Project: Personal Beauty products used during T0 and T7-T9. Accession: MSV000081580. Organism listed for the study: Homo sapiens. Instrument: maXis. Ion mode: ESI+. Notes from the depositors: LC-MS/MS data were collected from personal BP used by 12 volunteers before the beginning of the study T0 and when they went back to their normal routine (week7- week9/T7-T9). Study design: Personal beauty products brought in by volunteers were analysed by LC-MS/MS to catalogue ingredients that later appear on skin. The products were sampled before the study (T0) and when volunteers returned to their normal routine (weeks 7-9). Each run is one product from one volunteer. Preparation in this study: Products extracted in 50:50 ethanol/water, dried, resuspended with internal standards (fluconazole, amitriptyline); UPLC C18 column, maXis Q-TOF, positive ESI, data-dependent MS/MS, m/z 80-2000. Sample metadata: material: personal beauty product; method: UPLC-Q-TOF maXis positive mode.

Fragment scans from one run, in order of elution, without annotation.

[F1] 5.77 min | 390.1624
243.162: 100 | 261.170: 59 | 287.190: 58 | 367.144: 52 | 349.114: 40 | 385.153: 38 | 368.156: 36 | 253.217: 34 | 225.154: 33 | 269.183: 32 |
275.263: 32 | 274.184: 30 | 371.268: 28 | 351.172: 26 | 262.185: 26 | 349.153: 25 | 197.130: 25 | 275.152: 25 | 387.150: 25 | 242.142: 24 |
167.034: 24 | 277.172: 24

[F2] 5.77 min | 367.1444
305.198: 100 | 287.189: 96 | 367.145: 90 | 236.108: 70 | 267.149: 62 | 306.205: 59 | 261.173: 57 | 244.170: 56 | 245.199: 53 | 83.079: 50 |
241.146: 50 | 225.147: 49 | 263.177: 48 | 323.212: 48 | 159.121: 47 | 259.154: 46 | 209.137: 45 | 288.194: 44 | 289.217: 44 | 303.178: 44 |
171.121: 40 | 279.167: 38

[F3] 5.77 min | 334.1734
253.213: 100 | 247.186: 17 | 254.221: 15 | 255.208: 9 | 219.912: 6 | 263.190: 6 | 253.869: 5 | 254.119: 5 | 254.716: 3 | 254.944: 3 |
89.068: 3 | 253.730: 2

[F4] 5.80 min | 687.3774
297.241: 100 | 377.194: 53 | 298.243: 24 | 331.188: 17 | 670.264: 15 | 130.913: 14 | 165.079: 13 | 297.295: 12 | 335.340: 12 | 344.303: 12 |
482.156: 12 | 95.018: 12 | 180.990: 12 | 431.134: 11 | 395.191: 11 | 483.296: 11 | 353.202: 11 | 317.268: 10 | 332.216: 10 | 379.195: 10 |
253.201: 10 | 378.191: 10

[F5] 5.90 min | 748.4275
297.240: 100 | 377.196: 66 | 667.411: 37 | 411.171: 34 | 298.242: 24 | 313.205: 18 | 393.164: 17 | 668.417: 14 | 331.215: 13 | 378.201: 12 |
412.176: 7 | 287.188: 6 | 399.174: 6 | 669.416: 6 | 429.181: 5 | 394.168: 5 | 288.192: 4 | 292.292: 4 | 379.190: 4 | 413.183: 4 |
225.147: 4 | 374.238: 4

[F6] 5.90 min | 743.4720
275.257: 100 | 667.408: 77 | 372.241: 75 | 292.286: 51 | 107.069: 48 | 355.216: 45 | 393.161: 25 | 297.239: 25 | 411.169: 19 | 313.216: 18 |
187.032: 18 | 373.240: 18 | 293.284: 17 | 331.212: 16 | 188.030: 16 | 372.281: 14 | 179.155: 13 | 287.195: 13 | 341.266: 13 | 88.049: 13 |
311.228: 12 | 121.054: 11

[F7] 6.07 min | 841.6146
296.295: 100 | 399.354: 38 | 385.294: 32 | 297.300: 24 | 400.364: 16 | 243.949: 12 | 465.380: 11 | 298.301: 10 | 193.049: 9 | 381.333: 9 |
483.711: 8 | 287.250: 8 | 309.270: 8 | 466.239: 8 | 399.407: 8 | 429.332: 8 | 633.370: 8 | 380.324: 7 | 387.710: 7 | 789.493: 7 |
300.206: 6 | 296.350: 6

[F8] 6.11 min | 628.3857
317.175: 100 | 318.179: 23 | 319.171: 21 | 120.955: 17 | 358.204: 13 | 243.158: 10 | 309.281: 9 | 369.155: 8 | 146.094: 8 | 351.169: 8 |
316.939: 7 | 239.139: 7 | 177.146: 7 | 554.931: 7 | 320.287: 6 | 380.076: 6 | 481.226: 6 | 138.964: 6 | 208.966: 6 | 363.320: 6 |
591.388: 6 | 603.370: 6

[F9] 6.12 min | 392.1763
369.161: 100 | 136.922: 39 | 387.176: 39 | 311.308: 27 | 149.024: 26 | 353.174: 24 | 167.029: 24 | 190.952: 23 | 151.144: 21 | 172.943: 21 |
335.191: 20 | 351.150: 20 | 289.193: 19 | 297.233: 19 | 154.933: 19 | 334.136: 17 | 370.158: 15 | 147.817: 11 | 383.841: 6

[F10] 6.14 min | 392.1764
387.176: 100 | 369.163: 82 | 333.141: 64 | 390.015: 62 | 351.148: 57 | 149.024: 51 | 190.952: 46 | 136.925: 45 | 154.933: 45 | 271.200: 43 |
168.037: 41 | 133.085: 40 | 207.138: 38 | 374.170: 38 | 198.932: 37 | 386.099: 35 | 333.297: 34 | 388.196: 34 | 352.153: 33 | 371.181: 33 |
370.177: 31 | 317.162: 30

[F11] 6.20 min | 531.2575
531.257: 100 | 411.317: 14 | 452.383: 6 | 319.227: 5 | 363.243: 4 | 451.297: 4 | 196.066: 4 | 443.215: 4 | 408.738: 4 | 214.181: 3 |
520.323: 3 | 529.624: 3 | 427.296: 3 | 411.968: 3 | 429.332: 3 | 528.235: 3 | 475.743: 3 | 243.121: 3 | 452.350: 3 | 428.295: 3 |
451.353: 3 | 189.045: 3

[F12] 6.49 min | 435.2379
395.173: 100 | 355.284: 78 | 315.220: 74 | 332.191: 63 | 271.193: 55 | 331.189: 55 | 289.204: 48 | 290.219: 47 | 413.192: 46 | 435.240: 45 |
411.149: 43 | 431.167: 41 | 127.146: 40 | 253.186: 36 | 356.282: 36 | 203.129: 35 | 154.936: 34 | 267.194: 34 | 265.119: 33 | 313.174: 32 |
355.141: 31 | 287.199: 31

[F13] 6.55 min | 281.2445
281.245: 100 | 150.029: 86 | 149.022: 82 | 151.046: 72 | 206.084: 60 | 224.119: 52 | 171.074: 45 | 262.146: 41 | 151.026: 39 | 121.026: 37 |
240.234: 35 | 96.949: 31 | 167.037: 26 | 200.114: 23 | 243.192: 18 | 159.059: 16 | 185.877: 4

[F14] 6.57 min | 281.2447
281.246: 100 | 168.045: 20 | 123.121: 20 | 150.025: 18 | 201.859: 18 | 99.851: 17 | 159.081: 14 | 240.239: 13 | 206.092: 12 | 149.018: 11 |
223.206: 8

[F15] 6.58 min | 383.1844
383.185: 100 | 142.939: 37 | 363.855: 20 | 113.134: 18 | 381.337: 18 | 289.096: 14 | 127.146: 14 | 228.236: 14 | 163.022: 13 | 322.309: 7 |
364.322: 7 | 303.813: 6 | 381.244: 4

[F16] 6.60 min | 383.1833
383.184: 100 | 169.109: 18 | 85.099: 18 | 147.122: 18 | 322.313: 18 | 364.307: 17 | 282.252: 15 | 329.159: 15 | 313.878: 13 | 381.283: 13 |
155.179: 13 | 142.937: 12 | 156.062: 12 | 342.992: 11 | 136.919: 11 | 248.247: 10 | 272.154: 10 | 273.153: 10 | 236.124: 4

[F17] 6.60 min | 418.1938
395.181: 100 | 315.220: 71 | 333.229: 67 | 413.185: 57 | 289.205: 51 | 271.193: 39 | 396.182: 36 | 377.169: 35 | 297.208: 31 | 397.201: 27 |
319.311: 23 | 253.196: 23 | 363.351: 23 | 211.033: 22 | 249.159: 22 | 220.158: 20 | 120.932: 18 | 269.177: 18 | 290.199: 17 | 303.221: 17 |
227.126: 17 | 357.212: 17

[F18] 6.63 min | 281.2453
259.163: 100 | 233.167: 98 | 241.157: 85 | 260.171: 79 | 109.103: 73 | 141.049: 62 | 149.045: 58 | 281.244: 55 | 262.166: 39 | 170.147: 33 |
277.085: 33

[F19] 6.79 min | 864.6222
864.615: 100 | 133.087: 72 | 333.138: 50 | 457.221: 48 | 427.199: 47 | 702.528: 47 | 250.240: 45 | 369.286: 44 | 428.130: 44 | 501.202: 42 |
768.496: 40 | 238.979: 38 | 297.217: 37 | 450.259: 36 | 564.479: 36 | 205.003: 35 | 769.475: 34 | 861.939: 34 | 810.478: 32 | 403.254: 31 |
325.282: 30 | 397.209: 29

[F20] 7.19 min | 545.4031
545.404: 100 | 124.995: 13 | 177.104: 12 | 455.256: 11 | 359.907: 11 | 474.093: 10 | 491.856: 10 | 89.061: 10 | 498.474: 9 | 499.380: 9 |
250.089: 9 | 500.371: 9 | 507.507: 9 | 325.709: 9 | 413.681: 8 | 504.319: 8 | 543.379: 8 | 171.116: 8 | 525.424: 8 | 283.191: 7 |
431.329: 7 | 543.337: 7

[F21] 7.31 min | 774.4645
677.479: 100 | 678.483: 78 | 87.043: 26 | 679.480: 25 | 166.177: 15 | 177.115: 13 | 363.033: 13 | 678.992: 12 | 285.205: 12 | 682.680: 12 |
460.279: 11 | 447.224: 11 | 757.451: 11 | 277.092: 10 | 433.810: 10 | 460.770: 10 | 516.287: 10 | 221.141: 10 | 441.223: 10 | 442.228: 10 |
614.088: 10 | 677.351: 10

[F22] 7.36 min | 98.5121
98.512: 100 | 88.023: 37 | 90.529: 25 | 95.166: 17

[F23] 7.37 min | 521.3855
512.873: 100 | 513.366: 93 | 515.355: 87 | 177.113: 71 | 188.102: 52 | 133.087: 50 | 414.770: 48 | 469.171: 48 | 89.057: 46 | 295.195: 46 |
377.217: 44 | 515.896: 42 | 235.086: 42 | 254.148: 42 | 317.708: 42 | 222.145: 41 | 232.128: 41 | 308.223: 39 | 210.115: 39 | 349.774: 39 |
515.847: 38 | 415.262: 36

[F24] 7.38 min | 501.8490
493.337: 100 | 490.866: 67 | 177.110: 54 | 299.179: 54 | 395.227: 51 | 99.118: 50 | 405.356: 49 | 133.086: 48 | 85.101: 45 | 330.229: 43 |
124.076: 37 | 374.255: 34 | 493.896: 34 | 482.337: 33 | 141.168: 33 | 494.831: 33 | 135.099: 33 | 276.156: 33 | 303.224: 32 | 188.101: 31 |
393.751: 31 | 493.834: 31

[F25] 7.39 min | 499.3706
195.122: 100 | 405.356: 83 | 133.085: 79 | 493.334: 75 | 254.142: 65 | 490.856: 63 | 422.389: 60 | 328.268: 54 | 276.163: 47 | 102.069: 45 |
119.053: 44 | 177.127: 44 | 286.220: 42 | 297.186: 42 | 357.280: 42 | 99.118: 41 | 398.439: 41 | 213.028: 40 | 344.260: 40 | 396.230: 40 |
89.060: 40 | 177.112: 40

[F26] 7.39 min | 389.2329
309.277: 100 | 325.128: 17 | 149.026: 17 | 309.318: 16 | 310.278: 16 | 175.099: 14 | 218.959: 14 | 351.311: 14 | 387.183: 13 | 311.281: 12 |
333.240: 10 | 224.122: 7 | 304.260: 7 | 310.247: 6

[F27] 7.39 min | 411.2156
411.214: 100 | 142.939: 19 | 331.258: 13 | 294.195: 12 | 197.187: 11 | 232.733: 11 | 155.174: 10 | 374.220: 10 | 297.252: 10 | 361.266: 10 |
310.272: 9 | 409.455: 9 | 308.279: 9 | 409.225: 8 | 173.155: 7 | 367.193: 7 | 343.246: 7 | 373.248: 6 | 406.820: 6

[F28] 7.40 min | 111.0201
99.018: 100 | 79.018: 73 | 98.009: 36

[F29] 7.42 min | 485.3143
405.358: 100 | 406.361: 46 | 195.122: 38 | 133.085: 34 | 299.294: 18 | 405.185: 17 | 343.276: 17 | 89.063: 16 | 151.095: 15 | 196.122: 15 |
407.389: 15 | 185.173: 14 | 212.199: 13 | 177.111: 13 | 281.097: 13 | 383.312: 13 | 400.390: 13 | 343.244: 12 | 135.090: 12 | 338.340: 12 |
297.214: 11 | 301.306: 11

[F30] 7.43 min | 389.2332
309.278: 100 | 310.281: 46 | 167.029: 14 | 165.921: 12 | 387.214: 11 | 312.306: 11 | 299.225: 10 | 209.114: 10 | 293.296: 10 | 257.095: 9 |
349.138: 9 | 342.289: 9 | 323.964: 8 | 311.281: 7 | 363.207: 6 | 331.214: 5 | 309.750: 3
